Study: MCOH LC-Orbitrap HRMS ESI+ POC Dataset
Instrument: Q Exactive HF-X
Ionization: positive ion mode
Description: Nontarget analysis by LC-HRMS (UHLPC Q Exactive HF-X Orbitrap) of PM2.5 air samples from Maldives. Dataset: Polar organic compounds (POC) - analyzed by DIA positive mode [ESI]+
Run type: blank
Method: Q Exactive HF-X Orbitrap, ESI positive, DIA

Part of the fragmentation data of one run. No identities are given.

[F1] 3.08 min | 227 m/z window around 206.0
[150.9691; 999 / 72.9372; 959 / 100.1156; 888 / 55.0546; 863 / 98.9789; 847 / 62.9293; 677 / 132.9584; 651 / 69.0337; 611 / 116.9861; 557 / 75.0465; 544]

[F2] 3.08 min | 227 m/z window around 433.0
[210.1492; 999 / 55.0546; 773 / 59.0607; 699 / 98.9877; 579 / 228.1598; 443 / 337.2125; 400 / 215.0975; 309 / 201.0737; 278 / 395.2159; 245 / 57.0703; 205]

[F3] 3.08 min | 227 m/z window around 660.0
[80.9553; 999 / 91.0627; 748 / 112.8960; 502 / 237.0797; 498 / 201.0735; 483 / 82.9525; 365 / 164.9207; 336 / 73.0470; 320 / 167.0557; 317 / 100.1157; 304]

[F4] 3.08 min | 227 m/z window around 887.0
[80.9553; 999 / 112.8959; 979 / 201.0735; 484 / 91.0627; 483 / 96.9253; 462 / 114.8935; 377 / 217.0478; 340 / 82.9525; 303 / 237.0795; 296 / 167.0558; 288]

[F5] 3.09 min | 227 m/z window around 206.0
[72.9373; 999 / 150.9691; 961 / 100.1156; 919 / 55.0546; 897 / 98.9789; 854 / 132.9584; 703 / 62.9293; 650 / 55.9348; 566 / 116.9861; 551 / 69.0337; 520]

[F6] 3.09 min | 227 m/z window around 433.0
[210.1493; 999 / 55.0546; 680 / 59.0607; 660 / 98.9877; 516 / 228.1599; 433 / 337.2127; 362 / 215.0976; 271 / 201.0737; 260 / 395.2159; 223 / 355.2232; 210]

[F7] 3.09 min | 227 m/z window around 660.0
[80.9553; 999 / 91.0626; 632 / 201.0737; 503 / 237.0794; 493 / 112.8959; 471 / 73.0470; 381 / 100.1156; 350 / 164.9208; 331 / 85.0354; 298 / 167.0557; 287]

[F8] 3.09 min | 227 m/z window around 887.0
[112.8959; 999 / 80.9553; 979 / 96.9253; 468 / 91.0626; 408 / 201.0738; 405 / 217.0478; 328 / 114.8933; 301 / 82.9525; 284 / 237.0800; 276 / 299.0622; 236]

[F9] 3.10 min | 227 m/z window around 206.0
[100.1156; 999 / 72.9372; 841 / 150.9691; 803 / 55.0546; 758 / 98.9789; 726 / 62.9293; 518 / 132.9585; 511 / 69.0337; 503 / 75.0465; 480 / 116.9861; 477]

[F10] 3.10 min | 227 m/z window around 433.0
[210.1492; 999 / 55.0546; 833 / 59.0607; 721 / 98.9877; 620 / 228.1598; 460 / 337.2125; 373 / 215.0975; 307 / 395.2159; 247 / 201.0737; 246 / 100.1157; 241]

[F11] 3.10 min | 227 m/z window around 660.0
[80.9553; 999 / 91.0626; 637 / 112.8958; 585 / 237.0796; 463 / 73.0470; 408 / 96.9253; 388 / 82.9526; 382 / 201.0736; 344 / 147.0030; 262 / 156.9543; 259]

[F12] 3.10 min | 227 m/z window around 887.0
[112.8958; 999 / 80.9554; 824 / 96.9252; 489 / 201.0734; 441 / 217.0475; 421 / 114.8935; 391 / 91.0628; 391 / 82.9524; 320 / 237.0802; 269 / 299.0620; 249]
